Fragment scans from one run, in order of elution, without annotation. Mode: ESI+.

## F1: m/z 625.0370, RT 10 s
mass;int
540.006;11
622.029;100
623.032;19

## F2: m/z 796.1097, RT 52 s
mass;int
118.064;20
130.066;8
157.076;26
158.059;21
175.086;100
176.090;17
622.030;40
623.030;4

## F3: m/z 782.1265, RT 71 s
mass;int
144.081;100
145.083;15
161.106;17
622.027;17
623.031;4

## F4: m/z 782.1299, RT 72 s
mass;int
144.080;100
145.083;9
161.108;19
622.029;20

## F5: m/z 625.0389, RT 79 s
mass;int
477.989;4
540.005;11
558.016;4
622.029;100
623.032;19

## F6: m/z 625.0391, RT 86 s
mass;int
477.990;5
540.006;11
622.029;100
623.032;19

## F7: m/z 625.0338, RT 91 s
mass;int
477.989;4
540.006;12
622.029;100
623.032;19

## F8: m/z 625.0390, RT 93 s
mass;int
540.006;10
622.029;100
623.032;19

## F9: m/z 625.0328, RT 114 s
mass;int
477.988;4
540.006;11
558.017;5
622.029;100
623.031;19

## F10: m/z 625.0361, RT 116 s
mass;int
477.989;5
540.006;13
558.016;5
622.029;100
623.032;19

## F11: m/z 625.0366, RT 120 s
mass;int
477.989;5
540.006;12
558.017;5
622.029;100
623.032;19

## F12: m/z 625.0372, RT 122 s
mass;int
477.989;5
540.006;13
558.017;5
622.029;100
623.032;18

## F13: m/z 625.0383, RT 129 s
mass;int
477.989;5
540.005;12
558.016;4
622.029;100
623.032;18

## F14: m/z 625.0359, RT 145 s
mass;int
477.989;4
540.006;11
622.029;100
623.032;18

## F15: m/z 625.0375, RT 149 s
mass;int
477.988;5
540.006;11
558.018;4
622.029;100
623.031;18

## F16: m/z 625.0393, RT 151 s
mass;int
477.989;4
540.006;11
558.016;4
622.029;100
623.032;18

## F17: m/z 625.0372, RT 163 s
mass;int
477.988;4
540.006;11
558.016;4
622.029;100
623.031;19

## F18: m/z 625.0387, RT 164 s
mass;int
477.989;4
540.006;12
622.029;100
623.032;19

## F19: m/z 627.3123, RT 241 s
mass;int
184.073;12
477.992;6
541.007;6
542.011;7
560.014;8
622.024;6
623.037;5
624.033;100
625.039;25

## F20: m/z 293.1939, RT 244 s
mass;int
72.082;20
137.045;9
156.137;5
175.064;10
189.079;12
193.075;9
193.121;4
194.087;10
202.128;9
207.091;7
211.128;8
212.096;40
213.100;9
230.107;100
231.107;6
248.117;64
249.116;10
257.118;6

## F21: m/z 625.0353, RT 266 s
mass;int
477.990;4
540.006;11
558.016;4
622.029;100
623.032;18

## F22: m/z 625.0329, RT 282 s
mass;int
477.988;4
540.006;11
622.029;100
623.031;19

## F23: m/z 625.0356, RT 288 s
mass;int
477.989;4
540.006;12
622.029;100
623.032;18

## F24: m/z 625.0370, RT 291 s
mass;int
477.990;5
540.006;11
558.016;4
622.029;100
623.032;19

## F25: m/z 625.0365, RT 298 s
mass;int
477.989;5
540.006;11
558.017;4
622.029;100
623.032;18

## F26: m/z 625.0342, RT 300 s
mass;int
477.989;4
540.006;11
622.029;100
623.032;19

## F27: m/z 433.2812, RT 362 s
mass;int
125.098;5
133.064;21
134.067;4
137.045;100
138.048;10
415.271;22
433.278;5

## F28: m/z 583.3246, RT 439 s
mass;int
98.984;17
155.010;100
156.012;7
184.075;31
267.266;9
317.068;13
341.305;46
342.311;13
558.012;5

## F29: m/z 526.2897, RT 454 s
mass;int
124.935;10
167.980;23
173.020;4
184.073;28
185.991;9
341.305;8
465.236;100
466.241;37
467.240;4
483.241;10
526.291;65

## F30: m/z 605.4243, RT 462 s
mass;int
128.952;3
184.072;30
487.286;3
546.350;3
605.424;100

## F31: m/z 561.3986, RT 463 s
mass;int
173.079;3
184.073;5
561.399;100

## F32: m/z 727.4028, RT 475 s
mass;int
81.069;9
184.074;39
339.285;5
341.308;10
467.375;100
468.377;32

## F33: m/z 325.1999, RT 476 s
mass;int
186.219;100
187.223;17

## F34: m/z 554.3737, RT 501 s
mass;int
184.075;9
299.194;25
300.204;5
554.371;100

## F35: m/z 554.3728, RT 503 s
mass;int
554.370;100
554.443;4
554.872;82

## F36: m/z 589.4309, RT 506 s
mass;int
558.016;4
587.550;26
589.430;100

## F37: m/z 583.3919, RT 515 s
mass;int
558.014;7
583.392;100

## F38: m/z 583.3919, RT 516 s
mass;int
583.394;100

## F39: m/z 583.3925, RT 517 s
mass;int
558.014;5
583.393;100

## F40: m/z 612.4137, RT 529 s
mass;int
200.952;3
612.415;100

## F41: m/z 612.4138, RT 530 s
mass;int
612.414;100

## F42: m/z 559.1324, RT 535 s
mass;int
559.133;100
559.420;4
559.518;3

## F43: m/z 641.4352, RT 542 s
mass;int
641.435;100

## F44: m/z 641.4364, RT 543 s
mass;int
184.073;3
641.435;100

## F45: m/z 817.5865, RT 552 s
mass;int
184.073;100
185.079;7
757.522;11
758.516;4
759.529;6
814.551;5
817.591;5

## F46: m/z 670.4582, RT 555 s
mass;int
184.073;5
670.457;100

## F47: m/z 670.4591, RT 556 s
mass;int
184.075;3
200.953;4
670.459;100

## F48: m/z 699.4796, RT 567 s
mass;int
226.955;6
699.478;100

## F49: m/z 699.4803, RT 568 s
mass;int
184.073;6
226.950;4
699.477;100

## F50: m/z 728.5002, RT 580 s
mass;int
125.000;4
135.120;4
184.074;42
337.281;7
339.291;23
340.295;5
728.500;100

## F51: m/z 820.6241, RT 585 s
mass;int
86.095;4
146.982;10
158.962;5
184.074;100
185.074;5
634.504;4
635.530;4
707.497;7
758.524;6
759.518;8
764.590;4
766.576;12
817.611;6
818.499;5
818.592;8
820.616;11

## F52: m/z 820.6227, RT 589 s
mass;int
146.981;16
184.074;100
185.077;7
235.081;11
341.307;5
633.514;10
633.582;5
640.596;8
707.510;6
758.510;5
759.537;7
760.551;5
762.585;5
766.588;9
817.588;7
818.495;5
818.603;8
820.616;8

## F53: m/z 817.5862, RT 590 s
mass;int
146.981;12
184.073;100
185.076;7
207.995;4
631.569;5
633.516;9
633.588;4
634.516;6
757.512;10
758.537;4
759.542;7
761.500;4
817.579;7

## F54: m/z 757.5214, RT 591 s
mass;int
125.000;5
184.074;100
185.077;5
365.307;4
757.519;41

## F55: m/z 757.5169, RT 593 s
mass;int
184.073;100
185.077;7
757.521;24

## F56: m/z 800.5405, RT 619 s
mass;int
184.074;100
185.079;6
226.950;11
800.548;17

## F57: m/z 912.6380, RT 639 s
mass;int
135.005;4
200.950;6
226.948;5
912.645;100

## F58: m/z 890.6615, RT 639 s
mass;int
216.924;7
226.952;22
252.273;6
264.270;100
265.273;27
282.281;13
352.806;5
518.531;6
530.532;14
531.530;6
548.543;65
549.547;32
872.651;18
873.646;11

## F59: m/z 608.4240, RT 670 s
mass;int
200.952;25
216.925;5
336.931;6
608.422;100

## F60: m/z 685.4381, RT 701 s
mass;int
685.438;100

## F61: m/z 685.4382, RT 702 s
mass;int
685.438;100

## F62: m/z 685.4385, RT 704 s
mass;int
685.439;100

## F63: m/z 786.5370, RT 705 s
mass;int
122.096;5
123.090;12
124.087;100
125.083;23
226.950;5
607.394;4

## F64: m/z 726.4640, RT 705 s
mass;int
685.438;100
686.442;50
687.444;11

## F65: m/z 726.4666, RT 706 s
mass;int
685.438;100
686.442;52
687.446;10

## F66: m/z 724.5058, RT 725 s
mass;int
90.978;6
158.962;6
216.922;16
226.953;26
588.536;100
589.538;52
590.543;9
685.442;26
686.448;11

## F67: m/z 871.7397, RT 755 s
mass;int
158.965;5
226.950;25
362.924;10
577.521;6
869.720;24
871.735;100

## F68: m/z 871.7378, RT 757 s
mass;int
158.964;6
226.951;32
362.924;7
430.921;5
577.516;4
615.496;4
616.498;4
869.724;20
871.738;100

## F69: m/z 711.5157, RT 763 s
mass;int
643.528;100
644.532;48
645.535;14

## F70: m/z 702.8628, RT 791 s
mass;int
158.964;33
226.951;100
294.939;6
362.843;5
362.925;15
430.916;5

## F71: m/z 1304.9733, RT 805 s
mass;int
622.023;7
701.962;100
702.964;13
703.964;41
704.960;8
711.954;6
712.964;5
1304.973;10

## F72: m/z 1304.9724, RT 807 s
mass;int
622.030;6
701.961;100
702.964;13
703.958;48
704.954;4
711.953;9
713.962;5
1304.970;14

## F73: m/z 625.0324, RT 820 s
mass;int
477.989;4
540.006;11
558.018;4
622.029;100
623.032;19

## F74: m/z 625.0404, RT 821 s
mass;int
477.989;4
540.005;12
622.029;100
623.032;18

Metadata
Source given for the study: food metagenome
Mass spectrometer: maXis
Preparation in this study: Ethanol extraction (FoodOmics protocol); C18 reversed-phase UHPLC; Bruker maXis Impact qTOF, positive polarity, MS and MS/MS.
Extract: ethanol
Method: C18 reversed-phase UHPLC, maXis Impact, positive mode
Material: beef
Study: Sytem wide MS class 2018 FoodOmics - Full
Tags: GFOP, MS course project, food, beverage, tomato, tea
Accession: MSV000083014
